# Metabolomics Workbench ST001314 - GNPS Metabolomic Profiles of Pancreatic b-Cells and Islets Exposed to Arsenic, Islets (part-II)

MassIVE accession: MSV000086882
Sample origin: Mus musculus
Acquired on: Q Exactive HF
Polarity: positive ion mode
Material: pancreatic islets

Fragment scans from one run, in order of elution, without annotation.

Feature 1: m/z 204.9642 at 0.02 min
peakList <- data.frame(Mz = c(84.9596, 163.0025, 164.0406, 172.9446, 176.9807, 177.9577, 186.9998, 190.9961, 191.9720, 192.9645),
  intensity = c(226, 201, 105, 88, 104, 146, 77, 1000, 94, 111))

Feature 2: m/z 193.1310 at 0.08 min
peakList <- data.frame(Mz = c(84.9595, 100.9912, 116.9749, 132.9717, 135.0439, 146.9680, 164.9803, 165.0089, 178.9598, 193.1278),
  intensity = c(619, 382, 366, 703, 1000, 503, 830, 900, 893, 483))

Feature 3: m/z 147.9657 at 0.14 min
peakList <- data.frame(Mz = c(84.9596, 97.0076, 102.9699, 106.9916, 111.0232, 120.9806, 121.0286, 125.0033, 139.0177),
  intensity = c(1000, 58, 189, 40, 111, 49, 63, 90, 34))

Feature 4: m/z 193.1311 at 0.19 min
peakList <- data.frame(Mz = c(84.9597, 116.9746, 132.9725, 135.0441, 146.9683, 146.9966, 164.9805, 165.0086, 174.9921, 178.9592),
  intensity = c(580, 366, 529, 1000, 578, 510, 847, 615, 391, 791))

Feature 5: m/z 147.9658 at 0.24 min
peakList <- data.frame(Mz = c(84.9596, 97.0078, 102.9703, 106.9919, 111.0233, 120.9812, 121.0287, 125.0024, 139.0182),
  intensity = c(1000, 46, 186, 35, 149, 46, 79, 106, 37))

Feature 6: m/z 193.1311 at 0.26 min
peakList <- data.frame(Mz = c(84.9592, 132.9722, 135.0439, 146.9672, 146.9964, 164.9805, 165.0082, 178.9586, 183.0179, 193.1285),
  intensity = c(763, 587, 1000, 491, 410, 798, 814, 928, 391, 519))

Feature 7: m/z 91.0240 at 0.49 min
peakList <- data.frame(Mz = c(59.9409, 70.9980, 72.9371, 79.8932, 89.0079),
  intensity = c(45, 82, 1000, 40, 44))

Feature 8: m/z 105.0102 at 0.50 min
peakList <- data.frame(Mz = c(68.9822, 69.9828, 86.9927, 87.9933),
  intensity = c(1000, 102, 821, 75))

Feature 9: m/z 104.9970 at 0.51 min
peakList <- data.frame(Mz = c(68.9822, 69.9830, 86.9927, 87.9936),
  intensity = c(1000, 52, 891, 57))

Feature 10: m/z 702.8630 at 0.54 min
peakList <- data.frame(Mz = c(90.9766, 158.9640, 226.9512, 294.9388, 362.9258, 430.9132),
  intensity = c(381, 421, 1000, 66, 273, 115))

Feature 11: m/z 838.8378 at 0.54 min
peakList <- data.frame(Mz = c(90.9766, 158.9640, 226.9511, 294.9384, 362.9257, 430.9131, 498.9017),
  intensity = c(331, 458, 1000, 65, 314, 330, 57))

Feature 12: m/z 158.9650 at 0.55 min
peakList <- data.frame(Mz = c(90.9766, 91.9800, 92.9808),
  intensity = c(1000, 791, 148))

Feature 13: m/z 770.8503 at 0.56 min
peakList <- data.frame(Mz = c(90.9766, 158.9639, 226.9511, 294.9375, 362.9258, 430.9127),
  intensity = c(353, 415, 1000, 52, 299, 194))

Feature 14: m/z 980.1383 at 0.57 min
peakList <- data.frame(Mz = c(80.9478, 90.9766, 96.9216, 158.9639, 216.9223, 226.9511, 232.8958, 242.9254, 283.0696, 299.0425),
  intensity = c(341, 854, 382, 686, 549, 1000, 231, 275, 771, 290))

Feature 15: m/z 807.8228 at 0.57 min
peakList <- data.frame(Mz = c(80.9478, 90.9766, 96.9218, 98.9191, 216.9223, 226.9517, 244.8699, 283.0693, 299.0427, 410.8611),
  intensity = c(445, 265, 323, 172, 497, 252, 177, 1000, 203, 166))

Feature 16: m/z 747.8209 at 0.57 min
peakList <- data.frame(Mz = c(80.9478, 96.9217, 164.9303, 244.8704, 283.0695, 284.0724, 299.0430, 302.8292, 304.8258, 398.9854),
  intensity = c(108, 104, 44, 98, 1000, 76, 102, 86, 47, 38))

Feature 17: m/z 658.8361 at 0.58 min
peakList <- data.frame(Mz = c(164.9300, 283.0695, 299.0442, 425.0095, 446.9932, 482.9679, 504.9480, 540.9293, 542.9253, 543.1495),
  intensity = c(251, 1000, 58, 156, 78, 135, 50, 65, 66, 168))

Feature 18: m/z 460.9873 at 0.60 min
peakList <- data.frame(Mz = c(164.9298, 283.0697, 284.0699, 425.0102),
  intensity = c(230, 1000, 50, 144))

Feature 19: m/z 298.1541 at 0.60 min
peakList <- data.frame(Mz = c(60.0558, 136.0615, 164.9299, 178.0075, 199.9892, 239.1056, 298.1547),
  intensity = c(1000, 253, 548, 74, 81, 222, 69))

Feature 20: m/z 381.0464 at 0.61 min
peakList <- data.frame(Mz = c(164.9299, 261.0878, 283.0697, 284.0740),
  intensity = c(405, 469, 1000, 37))

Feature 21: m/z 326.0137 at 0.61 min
peakList <- data.frame(Mz = c(86.0961, 88.0754, 98.9841, 104.1070, 146.9817, 168.9630, 206.0551, 228.0368, 239.1060),
  intensity = c(43, 40, 87, 55, 406, 32, 1000, 48, 227))

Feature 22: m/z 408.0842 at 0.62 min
peakList <- data.frame(Mz = c(80.9480, 164.9283, 169.9861, 186.9098, 227.9456, 261.0874, 283.0688, 283.1353, 284.0773),
  intensity = c(34, 112, 307, 35, 55, 471, 1000, 65, 39))

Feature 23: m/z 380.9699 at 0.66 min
peakList <- data.frame(Mz = c(80.9479, 82.9445, 142.9479, 164.9299, 164.9621, 180.9013, 203.0524, 261.0876, 283.0694, 322.8342),
  intensity = c(107, 77, 51, 1000, 37, 52, 73, 793, 846, 52))

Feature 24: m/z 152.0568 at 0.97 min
peakList <- data.frame(Mz = c(84.9597, 102.9702, 120.9809, 134.9962, 152.0565),
  intensity = c(1000, 192, 56, 39, 290))

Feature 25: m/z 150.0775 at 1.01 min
peakList <- data.frame(Mz = c(56.9423, 72.9370, 74.9527, 88.9682, 90.9476, 104.9632, 118.9425, 122.9737, 136.9530, 150.0771),
  intensity = c(123, 265, 151, 120, 557, 1000, 177, 424, 165, 247))

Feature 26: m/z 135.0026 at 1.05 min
peakList <- data.frame(Mz = c(84.9597, 87.1006, 98.0910),
  intensity = c(1000, 91, 41))

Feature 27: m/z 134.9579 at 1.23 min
peakList <- data.frame(Mz = c(84.9595, 102.9703, 115.1077),
  intensity = c(1000, 82, 50))

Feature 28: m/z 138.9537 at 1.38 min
peakList <- data.frame(Mz = c(84.9595, 93.0449, 121.0397),
  intensity = c(145, 31, 1000))

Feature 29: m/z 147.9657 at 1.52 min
peakList <- data.frame(Mz = c(84.9596, 97.0080, 102.9700, 106.9926, 111.0228, 120.9807, 121.0276, 125.0020, 139.0189),
  intensity = c(1000, 60, 209, 55, 146, 51, 90, 104, 51))

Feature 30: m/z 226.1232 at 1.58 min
peakList <- data.frame(Mz = c(90.9764, 134.0902, 135.0964, 162.0839, 163.0917, 179.1115, 180.1179, 208.9593, 212.9662, 226.1235),
  intensity = c(175, 163, 99, 343, 130, 530, 1000, 118, 138, 319))

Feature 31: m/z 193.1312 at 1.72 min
peakList <- data.frame(Mz = c(84.9599, 132.9724, 135.0438, 146.9677, 146.9965, 164.9804, 165.0087, 174.9913, 178.9587, 193.1284),
  intensity = c(483, 419, 1000, 292, 265, 491, 549, 316, 461, 310))

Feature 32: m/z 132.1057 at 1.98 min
peakList <- data.frame(Mz = c(56.9423, 72.9371, 74.9527, 86.0963, 86.9527, 87.1000, 90.9474, 102.9475, 104.9633, 118.9429),
  intensity = c(267, 174, 163, 309, 84, 1000, 252, 95, 367, 130))

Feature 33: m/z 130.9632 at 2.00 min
peakList <- data.frame(Mz = c(84.9596, 86.0963, 102.9698, 116.9653),
  intensity = c(472, 1000, 101, 40))

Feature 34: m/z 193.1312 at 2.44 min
peakList <- data.frame(Mz = c(84.9597, 116.9761, 132.9713, 135.0440, 146.9677, 146.9964, 160.9661, 164.9814, 165.0082, 178.9589),
  intensity = c(298, 347, 631, 1000, 290, 240, 369, 378, 372, 474))

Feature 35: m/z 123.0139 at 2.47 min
peakList <- data.frame(Mz = c(72.9359, 79.0527, 80.0485, 86.9538, 90.9016, 90.9462, 95.0490, 99.0027, 104.9624, 113.0168),
  intensity = c(305, 273, 142, 245, 326, 248, 1000, 355, 141, 330))

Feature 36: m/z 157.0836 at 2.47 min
peakList <- data.frame(Mz = c(84.9596, 88.9525, 91.9401, 102.9703, 112.9658, 114.9707, 128.9865, 129.9853, 143.0019, 157.0808),
  intensity = c(741, 1000, 250, 282, 340, 262, 460, 260, 314, 439))

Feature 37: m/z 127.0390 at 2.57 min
peakList <- data.frame(Mz = c(82.0652, 95.0088, 97.0075, 99.0032, 109.0285, 111.0233, 113.0188, 127.0350),
  intensity = c(35, 62, 51, 232, 37, 35, 1000, 540))

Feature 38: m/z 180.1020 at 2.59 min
peakList <- data.frame(Mz = c(84.9595, 102.9699, 120.9805, 134.9943, 139.0177, 144.9919, 148.9760, 163.0029, 166.9857, 180.1015),
  intensity = c(1000, 179, 51, 43, 71, 40, 131, 87, 41, 302))

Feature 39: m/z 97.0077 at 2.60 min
peakList <- data.frame(Mz = c(69.0338, 69.0450, 69.0708, 78.9968, 79.0543, 97.0084),
  intensity = c(692, 691, 175, 235, 280, 1000))

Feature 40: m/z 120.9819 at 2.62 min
peakList <- data.frame(Mz = c(56.0503, 72.9376, 79.0548, 85.9628, 86.9557, 90.9043, 95.0494, 99.0044, 104.0713, 105.0335),
  intensity = c(326, 321, 656, 751, 372, 324, 827, 417, 375, 1000))

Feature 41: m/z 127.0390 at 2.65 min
peakList <- data.frame(Mz = c(81.0695, 82.0649, 95.0085, 97.0072, 99.0033, 109.0277, 111.0232, 113.0189, 127.0353),
  intensity = c(34, 38, 48, 48, 206, 47, 47, 1000, 554))

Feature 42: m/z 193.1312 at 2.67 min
peakList <- data.frame(Mz = c(84.9597, 116.9755, 132.9714, 135.0440, 146.9673, 160.9666, 164.9800, 165.0087, 178.9608, 178.9735),
  intensity = c(219, 248, 605, 1000, 220, 315, 289, 272, 236, 281))

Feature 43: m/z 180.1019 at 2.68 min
peakList <- data.frame(Mz = c(84.9596, 102.9700, 111.0236, 120.9804, 134.9947, 139.0179, 148.9760, 163.0028, 166.9849, 180.1012),
  intensity = c(1000, 176, 34, 53, 48, 70, 112, 76, 44, 146))

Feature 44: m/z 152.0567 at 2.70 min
peakList <- data.frame(Mz = c(84.9597, 102.9702, 120.9809, 134.9962, 152.0566),
  intensity = c(1000, 175, 53, 37, 152))

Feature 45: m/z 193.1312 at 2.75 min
peakList <- data.frame(Mz = c(58.0654, 84.9598, 116.9756, 132.9712, 135.0440, 146.9671, 160.9654, 164.9807, 165.0093, 178.9722),
  intensity = c(177, 197, 272, 441, 1000, 195, 254, 226, 201, 228))

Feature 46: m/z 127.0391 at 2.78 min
peakList <- data.frame(Mz = c(81.0691, 95.0079, 97.0070, 99.0033, 111.0226, 113.0187),
  intensity = c(33, 59, 50, 191, 58, 1000))

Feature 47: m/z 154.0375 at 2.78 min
peakList <- data.frame(Mz = c(58.0652, 84.9595, 88.9524, 92.9484, 102.9703, 106.9626, 113.0192, 114.9710, 128.9863, 143.0013),
  intensity = c(218, 443, 1000, 129, 192, 189, 113, 153, 268, 205))

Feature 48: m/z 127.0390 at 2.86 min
peakList <- data.frame(Mz = c(82.0641, 95.0082, 97.0065, 99.0031, 109.0275, 111.0221, 113.0187, 127.0351),
  intensity = c(36, 45, 42, 227, 38, 51, 1000, 560))

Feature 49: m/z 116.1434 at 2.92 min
peakList <- data.frame(Mz = c(71.9518, 74.0965, 84.9596, 102.9701, 116.1432),
  intensity = c(37, 33, 1000, 176, 137))

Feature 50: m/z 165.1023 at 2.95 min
peakList <- data.frame(Mz = c(56.9424, 72.9372, 74.9527, 86.9529, 88.9684, 90.9478, 104.9633, 118.9425, 132.9582, 150.9686),
  intensity = c(127, 178, 231, 135, 534, 181, 1000, 167, 353, 211))

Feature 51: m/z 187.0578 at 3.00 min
peakList <- data.frame(Mz = c(80.9450, 116.9660, 130.9819, 131.9534, 144.9607, 144.9972, 154.9834, 159.9845, 172.9920, 187.0574),
  intensity = c(230, 365, 143, 142, 111, 328, 141, 195, 1000, 196))

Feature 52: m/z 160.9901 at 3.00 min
peakList <- data.frame(Mz = c(84.9593, 96.9375, 98.9590, 116.9655, 118.9647, 130.9818, 132.9553, 132.9802, 146.9948, 159.0139),
  intensity = c(167, 250, 183, 237, 201, 179, 261, 339, 1000, 997))

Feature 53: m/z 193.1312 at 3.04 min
peakList <- data.frame(Mz = c(116.9763, 132.9688, 135.0440, 146.9683, 147.9651, 148.9644, 150.9811, 160.9645, 164.9803, 178.9727),
  intensity = c(366, 559, 1000, 257, 274, 244, 219, 435, 326, 530))

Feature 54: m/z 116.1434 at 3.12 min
peakList <- data.frame(Mz = c(71.9519, 74.0965, 84.9597, 102.9703, 116.1434),
  intensity = c(31, 43, 1000, 177, 167))

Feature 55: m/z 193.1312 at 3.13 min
peakList <- data.frame(Mz = c(90.9477, 116.9771, 132.9688, 135.0440, 143.1308, 147.9661, 160.9654, 164.9795, 178.9695, 193.1323),
  intensity = c(271, 387, 692, 1000, 322, 302, 528, 376, 544, 276))

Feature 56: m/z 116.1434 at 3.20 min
peakList <- data.frame(Mz = c(71.9517, 74.0965, 84.9597, 102.9702, 116.1433),
  intensity = c(35, 37, 1000, 171, 147))

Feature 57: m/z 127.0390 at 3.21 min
peakList <- data.frame(Mz = c(80.9923, 95.0078, 97.0066, 99.0032, 111.0221, 113.0187),
  intensity = c(32, 53, 43, 229, 55, 1000))

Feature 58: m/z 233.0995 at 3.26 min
peakList <- data.frame(Mz = c(84.9598, 154.9402, 158.9284, 172.9515, 186.9936, 192.9642, 205.0054, 218.9444, 219.0241, 233.1007),
  intensity = c(115, 70, 111, 96, 60, 95, 82, 226, 126, 1000))

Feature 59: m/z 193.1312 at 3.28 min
peakList <- data.frame(Mz = c(84.9594, 90.9477, 116.9765, 132.9693, 135.0441, 147.9651, 150.9760, 160.9657, 164.9799, 178.9698),
  intensity = c(354, 351, 629, 819, 1000, 374, 337, 559, 464, 658))

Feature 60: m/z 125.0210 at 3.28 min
peakList <- data.frame(Mz = c(79.9703, 88.9523, 92.9011, 93.0128, 97.0077, 106.9627, 111.0230),
  intensity = c(39, 454, 50, 113, 206, 78, 1000))

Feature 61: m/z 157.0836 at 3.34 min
peakList <- data.frame(Mz = c(84.9597, 88.9524, 92.9494, 106.9633, 112.9656, 114.9709, 128.9864, 129.9860, 142.9369, 143.0012),
  intensity = c(217, 1000, 124, 190, 112, 130, 202, 118, 114, 185))

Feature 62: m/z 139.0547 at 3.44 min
peakList <- data.frame(Mz = c(74.0963, 84.9597, 88.9525, 96.0789, 102.9697, 106.9638, 111.0235, 114.0891, 120.9816, 139.0524),
  intensity = c(549, 1000, 322, 52, 150, 56, 96, 102, 49, 42))

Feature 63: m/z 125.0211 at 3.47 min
peakList <- data.frame(Mz = c(69.0447, 78.9968, 88.9524, 92.8996, 92.9491, 93.0128, 97.0076, 97.0640, 106.9626, 111.0231),
  intensity = c(37, 48, 351, 42, 42, 132, 212, 37, 67, 1000))

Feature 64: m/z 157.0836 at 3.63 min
peakList <- data.frame(Mz = c(84.9598, 88.9525, 92.9496, 106.9631, 112.9662, 114.9705, 128.9864, 142.9376, 143.0005, 157.0820),
  intensity = c(184, 1000, 135, 175, 115, 136, 197, 116, 153, 981))

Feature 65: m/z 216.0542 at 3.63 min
peakList <- data.frame(Mz = c(84.9596, 102.9706, 156.0344, 157.0260, 174.0439, 184.0278, 185.0069, 189.0009, 202.0385, 203.0175),
  intensity = c(593, 60, 43, 58, 42, 391, 48, 32, 1000, 111))

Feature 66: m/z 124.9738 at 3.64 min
peakList <- data.frame(Mz = c(74.9904, 78.9969, 88.9525, 93.0123, 97.0073, 106.9621, 111.0232),
  intensity = c(35, 36, 329, 113, 176, 56, 1000))

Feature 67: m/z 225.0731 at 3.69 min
peakList <- data.frame(Mz = c(84.9594, 86.0966, 194.9611, 210.9508, 225.0731),
  intensity = c(118, 70, 86, 149, 1000))

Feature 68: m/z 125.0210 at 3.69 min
peakList <- data.frame(Mz = c(78.9970, 79.0545, 88.9528, 92.9501, 93.0133, 97.0078, 97.0648, 106.9631, 111.0231),
  intensity = c(44, 45, 336, 58, 124, 217, 59, 77, 1000))

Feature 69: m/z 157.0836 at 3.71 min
peakList <- data.frame(Mz = c(84.9595, 88.9525, 92.9497, 106.9631, 112.9658, 114.9708, 128.9868, 129.9861, 142.9378, 143.0010),
  intensity = c(195, 1000, 131, 195, 111, 108, 187, 109, 88, 135))

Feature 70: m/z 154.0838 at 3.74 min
peakList <- data.frame(Mz = c(84.9596, 85.9630, 86.9541, 90.9033, 90.9476, 99.0032, 113.0188, 123.0030, 140.9400, 141.0131),
  intensity = c(366, 258, 97, 106, 109, 109, 1000, 78, 100, 532))

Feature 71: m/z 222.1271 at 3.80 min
peakList <- data.frame(Mz = c(84.9597, 162.9999, 174.9529, 178.9495, 190.9970, 191.9671, 192.9648, 204.9647, 208.9587, 222.1245),
  intensity = c(158, 91, 114, 46, 98, 40, 410, 158, 161, 1000))

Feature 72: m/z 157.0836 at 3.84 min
peakList <- data.frame(Mz = c(84.9598, 88.9525, 92.9006, 92.9495, 106.9633, 112.9661, 114.9711, 128.9865, 129.9859, 143.0010),
  intensity = c(175, 1000, 89, 154, 190, 120, 107, 185, 101, 161))

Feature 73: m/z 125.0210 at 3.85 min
peakList <- data.frame(Mz = c(79.0538, 88.9525, 93.0126, 97.0077, 97.0766, 106.9628, 111.0232),
  intensity = c(48, 231, 104, 170, 45, 58, 1000))

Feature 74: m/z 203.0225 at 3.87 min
peakList <- data.frame(Mz = c(84.9595, 86.0958, 132.1019, 156.9781, 158.9886, 170.9905, 173.0049, 174.9870, 185.0063, 189.0018),
  intensity = c(45, 69, 83, 59, 57, 170, 49, 150, 138, 1000))

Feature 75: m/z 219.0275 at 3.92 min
peakList <- data.frame(Mz = c(84.9596, 154.9401, 172.9521, 175.0006, 186.9972, 190.9564, 190.9931, 203.1436, 205.0106, 206.9793),
  intensity = c(68, 51, 120, 155, 157, 53, 177, 51, 1000, 55))

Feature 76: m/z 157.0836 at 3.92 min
peakList <- data.frame(Mz = c(84.9594, 88.9524, 92.9495, 106.9632, 112.9657, 114.9708, 128.9864, 129.9856, 142.9379, 143.0009),
  intensity = c(168, 1000, 192, 189, 117, 103, 191, 118, 119, 138))

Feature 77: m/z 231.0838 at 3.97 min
peakList <- data.frame(Mz = c(84.9593, 183.9120, 184.9689, 185.0116, 188.9245, 198.9854, 201.9245, 203.0235, 217.9533, 231.0837),
  intensity = c(90, 281, 91, 111, 91, 211, 142, 144, 154, 1000))

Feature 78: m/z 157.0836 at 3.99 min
peakList <- data.frame(Mz = c(84.9595, 88.9524, 92.9000, 92.9496, 106.9629, 112.9658, 114.9711, 128.9862, 142.9380, 143.0003),
  intensity = c(158, 1000, 102, 194, 178, 127, 103, 167, 99, 120))

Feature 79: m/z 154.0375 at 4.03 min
peakList <- data.frame(Mz = c(58.0653, 84.9595, 88.9525, 92.9496, 106.9632, 113.0191, 114.9704, 128.9864, 142.9380, 143.0005),
  intensity = c(162, 147, 1000, 198, 181, 148, 114, 145, 113, 128))

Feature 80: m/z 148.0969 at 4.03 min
peakList <- data.frame(Mz = c(84.9596, 88.0757, 97.0074, 102.9699, 106.9919, 111.0232, 120.9805, 121.0261, 125.0021),
  intensity = c(1000, 35, 30, 199, 33, 94, 53, 31, 70))

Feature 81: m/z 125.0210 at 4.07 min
peakList <- data.frame(Mz = c(78.9964, 88.9525, 92.9497, 93.0127, 97.0073, 97.0278, 97.0637, 106.9627, 111.0231),
  intensity = c(41, 250, 44, 115, 190, 34, 39, 31, 1000))

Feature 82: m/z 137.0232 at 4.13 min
peakList <- data.frame(Mz = c(74.0964, 84.9596, 88.9524, 96.0785, 102.9700, 106.9639, 111.0227, 114.0888, 120.9803, 121.0422),
  intensity = c(640, 1000, 400, 40, 207, 71, 109, 150, 48, 32))

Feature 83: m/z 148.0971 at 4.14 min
peakList <- data.frame(Mz = c(84.9597, 102.9701, 106.9914, 111.0231, 120.9805, 121.0273, 125.0025),
  intensity = c(1000, 181, 31, 88, 47, 32, 68))

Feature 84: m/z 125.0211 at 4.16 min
peakList <- data.frame(Mz = c(78.9973, 88.9525, 92.9493, 93.0123, 97.0077, 97.0645, 106.9621, 111.0230),
  intensity = c(40, 230, 31, 125, 151, 33, 34, 1000))

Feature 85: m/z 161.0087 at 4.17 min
peakList <- data.frame(Mz = c(96.9374, 114.9483, 115.0145, 116.9655, 129.0309, 132.9570, 146.9728, 146.9931, 159.0132, 161.0098),
  intensity = c(342, 246, 335, 270, 234, 365, 203, 869, 1000, 622))

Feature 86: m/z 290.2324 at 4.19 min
peakList <- data.frame(Mz = c(84.9601, 150.1131, 190.1429, 212.9194, 218.8711, 230.9281, 244.9289, 248.9443, 275.9349, 290.2323),
  intensity = c(107, 188, 354, 67, 162, 81, 94, 309, 68, 1000))

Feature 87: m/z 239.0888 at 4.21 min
peakList <- data.frame(Mz = c(176.9505, 181.9178, 194.9617, 206.9619, 208.9766, 210.9586, 217.8991, 221.0779, 224.9704, 239.0879),
  intensity = c(84, 85, 322, 180, 170, 72, 88, 75, 660, 1000))

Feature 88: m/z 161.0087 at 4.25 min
peakList <- data.frame(Mz = c(96.9376, 114.9480, 115.0146, 116.9650, 129.0308, 132.9570, 146.9727, 146.9930, 159.0135, 161.0100),
  intensity = c(418, 273, 383, 255, 283, 411, 261, 866, 1000, 615))

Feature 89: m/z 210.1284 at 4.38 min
peakList <- data.frame(Mz = c(148.1057, 149.0788, 149.1113, 150.0850, 151.0911, 163.1165, 164.1235, 191.0891, 192.0954, 193.1015),
  intensity = c(84, 130, 39, 517, 241, 53, 49, 272, 1000, 480))

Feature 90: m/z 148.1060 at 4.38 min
peakList <- data.frame(Mz = c(84.9597, 88.0760, 102.9701, 111.0231, 120.0909, 120.9808, 121.0826, 125.0026, 148.1057),
  intensity = c(291, 11, 48, 22, 17, 16, 132, 17, 1000))

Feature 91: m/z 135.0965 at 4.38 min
peakList <- data.frame(Mz = c(84.9597, 102.9701, 135.0968),
  intensity = c(1000, 51, 890))

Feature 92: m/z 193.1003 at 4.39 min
peakList <- data.frame(Mz = c(84.9596, 123.0956, 124.0996, 148.1041, 149.1100, 150.0851, 150.1153, 151.0908, 152.0939, 175.0878),
  intensity = c(70, 62, 120, 50, 38, 94, 188, 293, 1000, 48))

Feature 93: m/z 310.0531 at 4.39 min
peakList <- data.frame(Mz = c(134.0901, 135.0970, 136.1048, 137.1121, 148.1055, 248.0309, 281.0512, 282.0576, 292.0184, 310.0533),
  intensity = c(540, 543, 346, 333, 588, 216, 990, 1000, 421, 562))

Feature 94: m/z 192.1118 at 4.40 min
peakList <- data.frame(Mz = c(122.0900, 148.1056, 150.0849, 151.0907, 173.0788, 174.0852),
  intensity = c(144, 192, 1000, 141, 34, 35))

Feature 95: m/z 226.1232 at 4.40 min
peakList <- data.frame(Mz = c(134.0899, 135.0957, 136.0695, 161.1044, 162.0836, 163.0904, 179.1113, 180.1176, 181.1230, 226.1228),
  intensity = c(121, 56, 70, 50, 263, 119, 506, 1000, 33, 570))

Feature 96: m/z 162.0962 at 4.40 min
peakList <- data.frame(Mz = c(72.9371, 74.9528, 88.9684, 90.9477, 104.9633, 105.9347, 132.9581, 136.1056, 137.1117, 150.9687),
  intensity = c(223, 225, 506, 225, 1000, 187, 336, 541, 777, 238))

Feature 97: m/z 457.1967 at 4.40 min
peakList <- data.frame(Mz = c(248.0760, 265.0792, 266.0855, 267.0915, 283.0899, 284.0961, 438.1593, 439.1620, 455.1827, 457.1902),
  intensity = c(128, 685, 1000, 338, 206, 319, 114, 135, 167, 271))

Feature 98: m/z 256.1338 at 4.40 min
peakList <- data.frame(Mz = c(84.9599, 124.0911, 135.0976, 150.0851, 151.0915, 162.1082, 208.1127, 209.1189, 225.1154, 242.9285),
  intensity = c(103, 135, 147, 1000, 502, 158, 275, 103, 97, 396))

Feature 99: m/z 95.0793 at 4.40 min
peakList <- data.frame(Mz = c(67.0538, 68.0571, 95.0788),
  intensity = c(113, 55, 1000))

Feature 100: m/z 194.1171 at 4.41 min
peakList <- data.frame(Mz = c(84.9596, 123.0956, 124.0998, 148.1044, 149.1105, 150.0851, 150.1154, 151.0908, 152.0940, 175.0880),
  intensity = c(62, 57, 111, 55, 35, 113, 173, 296, 1000, 48))
